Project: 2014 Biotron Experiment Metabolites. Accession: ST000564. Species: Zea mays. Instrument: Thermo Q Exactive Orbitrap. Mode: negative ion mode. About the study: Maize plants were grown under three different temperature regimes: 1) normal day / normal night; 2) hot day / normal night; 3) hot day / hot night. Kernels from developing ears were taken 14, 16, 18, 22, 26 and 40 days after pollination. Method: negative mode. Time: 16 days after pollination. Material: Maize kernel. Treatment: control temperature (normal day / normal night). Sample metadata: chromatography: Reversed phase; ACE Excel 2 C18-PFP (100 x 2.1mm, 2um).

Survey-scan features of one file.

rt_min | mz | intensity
3.31 | 324.9478 | 3.1e4
3.31 | 299.9193 | 3.0e4
3.31 | 300.9320 | 2.7e4
3.32 | 240.9970 | 9.2e4
3.32 | 85.0289 | 8.7e4
3.32 | 256.9627 | 4.6e4
3.34 | 194.9911 | 2.2e5
3.34 | 78.9580 | 5.5e4
3.34 | 284.9856 | 3.3e4
3.36 | 175.0249 | 3.0e5
3.36 | 219.0150 | 9.1e4
3.36 | 157.0141 | 7.8e4
3.36 | 204.0511 | 7.1e4
3.38 | 89.0096 | 2.6e4
3.41 | 226.0332 | 2.4e4
3.42 | 99.0083 | 1.1e5
3.42 | 298.0689 | 8.3e4
3.42 | 321.0497 | 7.7e4
3.42 | 88.9830 | 4.4e4
3.43 | 89.0747 | 2.6e4
3.44 | 145.0506 | 3.1e4
3.51 | 445.9997 | 5.0e4
3.51 | 347.9777 | 3.7e4
3.51 | 215.0530 | 3.6e4
3.52 | 247.0250 | 1.1e5
3.52 | 378.0113 | 8.8e4
3.52 | 360.0316 | 3.5e4
3.52 | 355.9874 | 3.3e4
3.52 | 338.0226 | 3.0e4
3.52 | 202.0484 | 2.5e4
3.53 | 220.9395 | 1.5e5
3.53 | 384.0285 | 1.3e5
3.53 | 310.0238 | 1.2e5
3.53 | 325.9976 | 9.0e4
3.53 | 300.0253 | 8.0e4
3.53 | 306.0116 | 5.0e4
3.53 | 132.9949 | 2.8e4
3.55 | 383.1233 | 1.7e5
3.55 | 368.0120 | 3.0e4
3.55 | 451.1090 | 3.0e4
3.56 | 270.0356 | 5.8e4
3.56 | 297.1187 | 5.2e4
3.56 | 308.0057 | 4.5e4
3.56 | 405.1048 | 2.5e4
3.57 | 334.0054 | 7.9e4
3.57 | 238.0244 | 5.6e4
3.57 | 452.0160 | 3.9e4
3.61 | 92.0066 | 1.6e5
3.62 | 210.0378 | 4.1e4
3.62 | 429.1251 | 3.0e4
3.63 | 174.9346 | 4.2e4
3.65 | 188.0562 | 1.0e5
3.68 | 170.0460 | 4.3e4
3.68 | 317.9510 | 2.4e4
3.70 | 91.0932 | 2.5e4
3.73 | 78.9580 | 5.2e4
3.73 | 219.8924 | 2.5e4
3.73 | 112.9554 | 2.3e4
3.74 | 92.0066 | 1.5e5
3.74 | 89.0746 | 3.5e4
3.74 | 112.8592 | 2.4e4
3.74 | 88.8995 | 2.4e4
3.77 | 284.8690 | 2.5e4
3.80 | 162.9083 | 2.9e4
3.81 | 708.1045 | 3.0e5
3.81 | 663.1058 | 2.9e5
3.81 | 662.1024 | 2.7e5
3.81 | 730.0864 | 1.7e5
3.81 | 248.9201 | 1.0e5
3.81 | 685.0887 | 8.6e4
3.81 | 540.0527 | 8.2e4
3.81 | 752.0677 | 3.8e4
3.81 | 753.0761 | 3.1e4
3.81 | 798.0712 | 2.4e4
3.82 | 92.0066 | 1.6e5
3.83 | 178.9775 | 1.1e5
3.85 | 318.8297 | 6.4e4
3.86 | 204.9023 | 4.1e4
3.86 | 157.0614 | 2.9e4
3.87 | 89.9908 | 1.8e5
3.87 | 121.0295 | 4.6e4
3.88 | 92.0066 | 1.5e5
3.88 | 89.0096 | 3.1e4
3.88 | 113.0179 | 2.7e4
3.89 | 89.0238 | 2.2e5
3.89 | 78.9581 | 5.3e4
3.91 | 456.8610 | 2.4e4
3.96 | 92.0066 | 1.5e5
3.96 | 272.8895 | 3.2e4
3.96 | 219.0779 | 2.9e4
3.97 | 196.9409 | 1.4e5
3.97 | 211.0218 | 3.5e4
4.03 | 238.8780 | 3.7e4
4.07 | 200.9329 | 9.2e4
4.08 | 334.9091 | 1.1e5
4.08 | 206.9727 | 5.5e4
4.09 | 92.0066 | 1.7e5
4.11 | 260.0239 | 4.4e4
4.12 | 198.9180 | 7.7e4
4.12 | 113.0168 | 2.7e4
